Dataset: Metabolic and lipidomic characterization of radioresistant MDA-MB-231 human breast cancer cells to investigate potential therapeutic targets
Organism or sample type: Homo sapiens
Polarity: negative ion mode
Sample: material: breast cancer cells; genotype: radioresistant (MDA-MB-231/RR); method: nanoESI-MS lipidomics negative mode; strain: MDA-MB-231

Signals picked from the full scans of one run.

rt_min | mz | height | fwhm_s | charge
1.26 | 784.9 | 6.7e3 | 4 | -
1.26 | 750.6 | 4.6e3 | 6 | -
1.26 | 886.2 | 4.0e3 | 2 | 1
1.26 | 1042.4 | 4.0e3 | 7 | -
1.26 | 637.9 | 3.8e3 | 23 | 1
1.26 | 510.9 | 3.8e3 | 6 | -
1.26 | 569.2 | 3.7e3 | 6 | -
1.26 | 626.2 | 4.3e3 | 5 | -
1.26 | 1040.5 | 3.4e3 | 2 | -
1.26 | 539.9 | 3.1e3 | 5 | -
1.26 | 535.8 | 5.7e3 | 1 | -
1.26 | 719.6 | 4.5e3 | 2 | -
1.26 | 832.1 | 4.4e3 | 23 | -
1.26 | 1014.4 | 3.7e3 | 1 | -
1.26 | 804.5 | 3.1e3 | 13 | -
1.26 | 747.1 | 3.0e3 | 1 | -
1.27 | 608.2 | 7.6e3 | 12 | -
1.27 | 591.4 | 3.7e3 | 6 | -
1.27 | 887.5 | 7.4e3 | 3 | -
1.27 | 762.7 | 4.0e3 | 2 | -
1.27 | 1062.4 | 3.9e3 | 3 | -
1.27 | 611.3 | 6.7e3 | 7 | -
1.27 | 757.8 | 4.2e3 | 3 | -
1.27 | 576.9 | 4.1e3 | 8 | -
1.27 | 579.6 | 4.0e3 | 4 | -
1.27 | 618.1 | 3.8e3 | 11 | -
1.27 | 832.2 | 3.8e3 | 5 | -
1.27 | 861.6 | 3.6e3 | 4 | -
1.27 | 807.0 | 7.4e3 | 4 | -
1.27 | 613.8 | 6.1e3 | 14 | -
1.27 | 833.6 | 4.5e3 | 7 | -
1.27 | 593.2 | 4.5e3 | 9 | -
1.27 | 1067.5 | 4.1e3 | 3 | -
1.27 | 599.1 | 3.7e3 | 6 | -
1.27 | 792.6 | 3.3e3 | 3 | -
1.27 | 582.3 | 6.4e3 | 8 | -
1.27 | 1040.5 | 5.0e3 | 15 | -
1.27 | 642.0 | 4.3e3 | 7 | -
1.27 | 1063.0 | 4.1e3 | 3 | -
1.27 | 775.6 | 3.5e3 | 4 | 1
1.27 | 641.1 | 3.4e3 | 12 | -
1.27 | 1063.4 | 3.3e3 | 4 | -
1.27 | 1039.7 | 3.2e3 | 4 | -
1.27 | 640.6 | 3.1e3 | 6 | -
1.28 | 808.6 | 7.4e3 | 7 | 1
1.28 | 567.1 | 6.2e3 | 9 | -
1.28 | 580.2 | 4.9e3 | 7 | -
1.28 | 551.2 | 4.4e3 | 6 | -
1.28 | 722.5 | 4.0e3 | 2 | -
1.28 | 864.5 | 4.0e3 | 5 | -
1.28 | 764.4 | 3.7e3 | 9 | -
1.28 | 628.6 | 3.0e3 | 3 | -
1.28 | 718.5 | 7.3e3 | 4 | -
1.28 | 595.1 | 6.9e3 | 9 | -
1.28 | 538.1 | 6.3e3 | 6 | -
1.28 | 583.8 | 6.2e3 | 3 | -
1.28 | 558.4 | 5.1e3 | 3 | -
1.28 | 632.2 | 4.8e3 | 8 | -
1.28 | 1064.6 | 3.9e3 | 3 | -
1.28 | 549.1 | 3.9e3 | 9 | -
1.28 | 1066.2 | 3.9e3 | 1 | -
1.28 | 657.1 | 3.2e3 | 5 | -
1.28 | 808.9 | 6.3e3 | 8 | -
1.28 | 606.5 | 5.4e3 | 5 | -
1.28 | 569.0 | 3.4e3 | 5 | -
1.28 | 1087.0 | 3.3e3 | 20 | -
1.28 | 589.4 | 3.2e3 | 2 | -
1.28 | 509.4 | 3.1e3 | 1 | -
1.28 | 565.7 | 7.1e3 | 2 | -
1.28 | 614.1 | 5.9e3 | 7 | -
1.28 | 749.5 | 5.6e3 | 2 | -
1.28 | 835.4 | 4.8e3 | 4 | -
1.28 | 836.4 | 4.2e3 | 7 | -
1.28 | 773.7 | 3.5e3 | 4 | -
1.28 | 1040.1 | 3.4e3 | 2 | -
1.28 | 613.5 | 3.3e3 | 1 | -
1.28 | 601.1 | 3.1e3 | 7 | -
1.29 | 596.3 | 6.0e3 | 1 | -
1.29 | 576.0 | 5.3e3 | 8 | -
1.29 | 719.5 | 5.0e3 | 3 | -
1.29 | 590.3 | 4.9e3 | 2 | -
1.29 | 766.6 | 3.9e3 | 4 | -
1.29 | 540.1 | 3.4e3 | 13 | -
1.29 | 1057.8 | 3.4e3 | 4 | -
1.29 | 1086.7 | 3.3e3 | 10 | -
1.29 | 604.6 | 3.2e3 | 10 | -
1.29 | 862.5 | 3.2e3 | 9 | -
1.29 | 582.8 | 7.4e3 | 6 | -
1.29 | 594.7 | 6.3e3 | 2 | -
1.29 | 810.1 | 5.4e3 | 9 | -
1.29 | 816.4 | 3.5e3 | 4 | -
1.29 | 624.0 | 3.2e3 | 14 | -
1.29 | 582.7 | 7.1e3 | 12 | -
1.29 | 612.7 | 5.3e3 | 7 | -
1.29 | 618.2 | 5.1e3 | 2 | -
1.29 | 597.9 | 4.5e3 | 14 | -
1.29 | 511.1 | 4.4e3 | 7 | -
1.29 | 792.4 | 3.6e3 | 6 | -
1.29 | 623.2 | 3.0e3 | 3 | -
1.29 | 633.0 | 6.3e3 | 1 | 1
1.29 | 613.1 | 5.9e3 | 12 | -
1.29 | 575.6 | 3.8e3 | 1 | -
1.29 | 1086.4 | 3.3e3 | 8 | -
1.29 | 844.3 | 3.3e3 | 2 | -
1.29 | 778.5 | 3.3e3 | 7 | -
1.29 | 1037.7 | 3.3e3 | 4 | -
1.29 | 1059.6 | 3.1e3 | 5 | -
1.29 | 621.9 | 3.1e3 | 2 | -
1.29 | 758.1 | 5.9e3 | 6 | -
1.29 | 836.0 | 4.9e3 | 1 | -
1.29 | 557.2 | 4.7e3 | 4 | -
1.29 | 600.1 | 4.6e3 | 9 | -
1.29 | 762.4 | 4.5e3 | 5 | -
1.29 | 834.3 | 3.9e3 | 8 | -
1.29 | 1014.7 | 3.3e3 | 1 | -
1.30 | 721.6 | 4.7e3 | 7 | -
1.30 | 831.2 | 3.9e3 | 5 | -
1.30 | 810.6 | 3.9e3 | 7 | 1
1.30 | 775.5 | 3.4e3 | 3 | -
1.30 | 614.8 | 3.3e3 | 2 | -
1.30 | 1028.4 | 3.2e3 | 2 | -
1.30 | 598.2 | 4.3e3 | 7 | -
1.30 | 640.1 | 4.0e3 | 8 | -
1.30 | 871.6 | 3.4e3 | 3 | -
1.30 | 790.5 | 6.6e3 | 5 | -
1.30 | 568.2 | 6.5e3 | 5 | -
1.30 | 615.2 | 4.9e3 | 7 | -
1.30 | 591.7 | 4.6e3 | 2 | -
1.30 | 509.2 | 4.5e3 | 7 | -
1.30 | 612.3 | 7.0e3 | 5 | -
1.30 | 887.6 | 6.7e3 | 5 | -
1.30 | 809.0 | 6.0e3 | 4 | -
1.30 | 805.4 | 5.4e3 | 4 | -
1.30 | 835.6 | 5.2e3 | 3 | -
1.30 | 750.6 | 4.5e3 | 4 | -
1.30 | 1060.3 | 3.3e3 | 4 | -
1.30 | 616.6 | 4.9e3 | 4 | -
1.30 | 719.6 | 4.6e3 | 4 | -
1.30 | 1029.7 | 3.7e3 | 3 | -
1.30 | 1066.7 | 3.7e3 | 4 | -
1.30 | 1039.7 | 3.7e3 | 7 | -
1.30 | 1067.1 | 3.5e3 | 7 | -
1.30 | 1089.6 | 3.0e3 | 3 | -
1.31 | 539.1 | 6.8e3 | 9 | -
1.31 | 785.0 | 6.5e3 | 6 | -
1.31 | 831.9 | 4.1e3 | 8 | -
1.31 | 648.1 | 3.3e3 | 6 | 1
1.31 | 693.5 | 3.3e3 | 3 | -
1.31 | 558.9 | 7.2e3 | 16 | -
1.31 | 597.3 | 4.9e3 | 15 | -
1.31 | 783.7 | 4.8e3 | 8 | -
1.31 | 810.3 | 3.6e3 | 5 | -
1.31 | 605.2 | 3.4e3 | 3 | -
1.31 | 1061.1 | 3.3e3 | 8 | -
1.31 | 590.4 | 4.5e3 | 1 | -
1.31 | 579.0 | 4.2e3 | 12 | -
1.31 | 834.4 | 4.0e3 | 9 | -
1.31 | 861.7 | 3.8e3 | 2 | -
1.31 | 610.9 | 7.2e3 | 6 | -
1.31 | 758.1 | 6.4e3 | 7 | -
1.31 | 550.1 | 5.0e3 | 5 | -
1.31 | 722.6 | 4.1e3 | 3 | -
1.31 | 791.4 | 4.0e3 | 8 | -
1.31 | 749.6 | 4.0e3 | 6 | -
1.31 | 844.4 | 3.9e3 | 8 | 1
1.31 | 1066.2 | 3.9e3 | 16 | -
1.31 | 589.2 | 3.7e3 | 3 | -
1.31 | 1014.3 | 3.5e3 | 4 | 1
1.31 | 569.3 | 3.3e3 | 8 | -
1.32 | 613.2 | 5.3e3 | 4 | -
1.32 | 626.2 | 4.7e3 | 9 | 1
1.32 | 580.9 | 4.3e3 | 13 | -
1.32 | 745.5 | 3.8e3 | 5 | -
1.32 | 775.6 | 3.8e3 | 5 | -
1.32 | 614.9 | 3.7e3 | 2 | -
1.32 | 716.6 | 3.4e3 | 4 | -
1.32 | 774.7 | 3.2e3 | 2 | -
1.32 | 641.4 | 3.2e3 | 3 | -
1.32 | 1039.5 | 3.1e3 | 2 | -
1.32 | 763.5 | 3.0e3 | 2 | -
1.32 | 818.4 | 6.6e3 | 6 | -
1.32 | 559.7 | 4.5e3 | 2 | -
1.32 | 581.0 | 3.8e3 | 10 | -
1.32 | 617.6 | 3.3e3 | 4 | -
1.32 | 623.5 | 3.3e3 | 4 | -
1.32 | 1058.9 | 3.2e3 | 7 | -
1.32 | 600.0 | 4.7e3 | 13 | -
1.32 | 833.7 | 4.0e3 | 8 | -
1.32 | 774.5 | 3.9e3 | 6 | -
1.32 | 540.2 | 3.6e3 | 5 | -
1.32 | 766.6 | 3.5e3 | 2 | -
1.32 | 1069.7 | 3.1e3 | 4 | 1
1.32 | 592.5 | 4.6e3 | 1 | -
1.32 | 630.9 | 4.4e3 | 8 | -
1.32 | 569.2 | 3.7e3 | 8 | -
1.32 | 628.0 | 3.4e3 | 7 | 1
1.32 | 820.4 | 3.0e3 | 7 | -
1.32 | 761.7 | 5.6e3 | 5 | -
1.32 | 552.1 | 5.1e3 | 5 | -
1.32 | 600.6 | 3.6e3 | 3 | 1
